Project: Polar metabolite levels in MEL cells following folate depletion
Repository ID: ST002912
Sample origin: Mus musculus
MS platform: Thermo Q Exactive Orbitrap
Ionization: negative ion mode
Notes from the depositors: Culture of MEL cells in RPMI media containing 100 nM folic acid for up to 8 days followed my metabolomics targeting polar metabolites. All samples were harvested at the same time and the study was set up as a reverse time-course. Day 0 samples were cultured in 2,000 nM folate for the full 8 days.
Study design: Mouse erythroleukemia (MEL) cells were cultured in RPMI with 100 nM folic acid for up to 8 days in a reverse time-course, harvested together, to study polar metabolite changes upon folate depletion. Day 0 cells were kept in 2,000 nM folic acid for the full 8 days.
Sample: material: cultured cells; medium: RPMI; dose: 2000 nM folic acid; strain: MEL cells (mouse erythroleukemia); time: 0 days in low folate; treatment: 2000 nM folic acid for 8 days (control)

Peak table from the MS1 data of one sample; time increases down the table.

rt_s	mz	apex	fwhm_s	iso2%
604	308.064	3.1e5	14	-
604	290.035	3.0e5	16	-
604	175.006	2.5e5	9	-
604	130.051	2.0e5	48	-
604	491.129	1.8e5	9	-
604	501.218	8.4e4	18	-
606	154.013	5.6e5	11	-
606	229.013	5.5e5	11	-
606	272.055	4.8e5	11	-
606	171.007	4.7e5	11	-
606	95.980	4.2e5	244	-
606	88.041	4.2e5	16	-
606	466.004	2.1e5	14	-
606	175.047	2.1e5	11	-
606	237.125	2.0e5	510	-
606	127.898	1.8e5	55	-
606	121.041	1.7e5	53	-
606	328.060	1.4e5	21	-
606	115.040	1.3e5	48	-
606	448.007	9.6e4	14	-
608	110.025	3.2e5	53	-
608	447.993	2.2e5	14	-
608	230.983	2.1e5	25	-
608	437.021	2.0e5	18	-
608	219.176	1.8e5	308	-
608	256.237	1.8e5	148	-
608	393.015	1.1e5	11	-
611	487.102	4.6e5	14	-
611	119.035	4.1e5	57	-
611	300.050	4.1e5	18	-
611	125.900	3.5e5	21	-
611	325.186	2.2e5	308	-
611	215.005	1.9e5	14	-
611	171.067	1.4e5	41	-
611	144.067	1.2e5	11	-
611	341.110	1.2e5	25	-
611	259.008	9.0e4	9	-
611	505.098	3.8e4	7	-
613	121.030	3.5e5	278	-
613	130.088	3.0e5	213	-
613	428.028	2.2e5	14	-
613	387.068	1.9e5	34	-
613	103.999	1.7e5	48	-
613	129.056	1.6e5	139	-
613	241.218	1.5e5	104	-
613	125.047	1.4e5	16	-
613	168.013	1.1e5	23	-
615	392.053	3.5e5	34	-
615	166.055	3.2e5	69	-
615	394.053	2.2e5	30	-
615	134.865	2.0e5	41	-
615	145.051	1.5e5	50	-
615	143.108	1.5e5	522	-
615	122.025	1.4e5	32	-
615	515.234	4.3e4	14	-
617	323.030	2.6e5	18	-
617	234.026	1.8e5	11	-
617	158.083	1.4e5	46	-
617	80.965	1.2e5	57	-
617	137.036	8.9e4	23	-
617	201.017	8.8e4	14	-
617	507.055	4.8e4	7	-
620	628.061	5.0e5	16	-
620	243.099	3.3e5	16	-
620	306.068	3.1e5	9	-
620	132.868	2.9e5	44	-
620	73.030	2.1e5	27	-
620	164.057	2.0e5	25	-
620	120.030	1.7e5	14	-
620	294.051	1.7e5	9	-
620	423.002	1.6e5	11	-
620	804.094	1.6e5	14	-
620	322.045	1.5e5	16	-
620	203.068	1.3e5	11	-
620	136.041	1.2e5	53	-
620	353.010	1.2e5	9	-
620	331.049	1.1e5	14	-
620	191.998	1.1e5	11	-
620	367.007	1.1e5	11	-
620	137.025	1.0e5	30	-
620	281.249	9.9e4	44	-
620	453.017	9.3e4	18	-
620	87.045	6.6e4	9	-
622	379.030	5.6e5	11	-
622	392.038	2.6e5	44	-
622	157.124	2.4e5	538	-
622	377.014	2.3e5	11	-
622	246.969	2.3e5	14	-
622	305.053	1.7e5	37	-
622	644.026	1.2e5	16	-
622	290.089	1.1e5	9	-
622	294.180	1.1e5	39	-
622	96.985	9.5e4	46	-
622	278.035	7.1e4	9	-
622	143.035	7.0e4	37	-
622	129.092	6.7e4	21	-
622	232.925	5.2e4	18	-
624	382.552	2.9e5	16	-
624	88.004	2.9e5	69	-
624	410.565	2.2e5	14	-
624	425.039	2.1e5	14	-
624	432.560	1.4e5	14	-
624	171.007	1.3e5	9	-
624	88.988	1.2e5	55	-
624	113.036	1.2e5	25	-
624	191.029	1.2e5	16	-
624	190.973	1.0e5	11	-
624	280.021	8.9e4	14	-
624	173.083	7.0e4	11	-
627	254.698	2.6e5	14	-
627	489.995	1.9e5	18	-
627	866.132	1.4e5	9	-
627	367.029	1.3e5	21	-
627	171.140	1.3e5	348	-
627	199.171	1.3e5	460	-
627	260.089	1.2e5	28	-
627	198.955	1.2e5	32	-
627	511.964	9.8e4	19	-
627	409.009	7.8e4	30	-
627	138.020	7.0e4	32	-
627	336.328	6.6e4	11	-
627	393.039	5.5e4	11	-
627	185.119	4.2e4	9	-
629	152.981	5.3e5	11	-
629	127.999	2.7e5	48	-
629	191.011	1.9e5	14	-
629	471.027	1.8e5	30	-
629	214.833	1.2e5	44	-
629	172.026	8.8e4	16	-
629	363.099	8.6e4	9	-
629	327.035	5.4e4	18	-
629	99.020	3.7e4	9	-
631	427.055	4.1e5	18	-
631	175.018	3.8e5	21	-
631	229.084	2.6e5	16	-
631	144.976	2.0e5	380	-
631	580.261	1.3e5	16	-
631	295.071	1.2e5	16	-
631	115.077	9.1e4	517	-
631	370.061	8.8e4	25	-
631	166.015	7.3e4	11	-
631	190.949	5.9e4	18	-
631	146.982	4.2e4	16	-
631	91.765	3.7e4	18	-
633	390.038	5.0e5	44	-
633	76.970	4.6e5	180	-
633	408.048	4.3e5	30	-
633	239.017	3.7e5	16	-
633	130.999	2.2e5	25	-
633	116.960	2.1e5	57	-
633	142.999	1.9e5	30	-
633	246.978	1.6e5	21	-
633	423.041	1.4e5	14	-
633	147.036	1.4e5	14	-
633	343.030	1.3e5	16	-
633	212.835	1.3e5	53	-
633	233.079	1.2e5	23	-
633	367.077	1.2e5	25	-
633	208.047	1.1e5	23	-
633	389.035	1.0e5	11	-
633	144.067	9.7e4	39	-
633	243.024	8.1e4	9	-
633	228.967	7.6e4	16	-
633	293.014	7.4e4	16	-
633	250.987	5.7e4	9	-
633	146.025	5.6e4	9	-
633	184.977	5.4e4	18	-
633	341.074	5.4e4	9	-
633	239.141	5.3e4	11	-
633	117.056	4.0e4	9	-
633	517.212	2.7e4	9	-
633	505.032	2.7e4	14	-
636	247.031	4.7e5	14	-
636	321.047	4.2e5	14	-
636	163.025	3.3e5	28	-
636	294.994	3.1e5	32	-
636	419.069	3.1e5	21	-
636	337.042	2.7e5	18	-
636	407.099	2.4e5	16	-
636	390.983	2.1e5	16	-
636	213.002	2.0e5	21	-
636	380.048	1.8e5	18	-
636	173.017	1.5e5	11	-
636	405.030	1.5e5	16	-
636	421.040	1.2e5	16	-
636	129.024	1.1e5	14	-
636	487.022	1.0e5	16	-
636	425.004	9.2e4	11	-
636	223.799	9.2e4	37	-
636	228.997	9.0e4	16	-
636	160.950	8.9e4	30	-
636	217.017	8.9e4	34	-
636	339.201	8.4e4	37	-
636	366.069	7.2e4	23	-
636	177.041	6.3e4	18	-
638	140.012	1.1e5	14	-
638	372.972	9.8e4	23	-
638	293.998	8.5e4	18	-
638	221.801	7.2e4	25	-
638	191.090	6.2e4	18	-
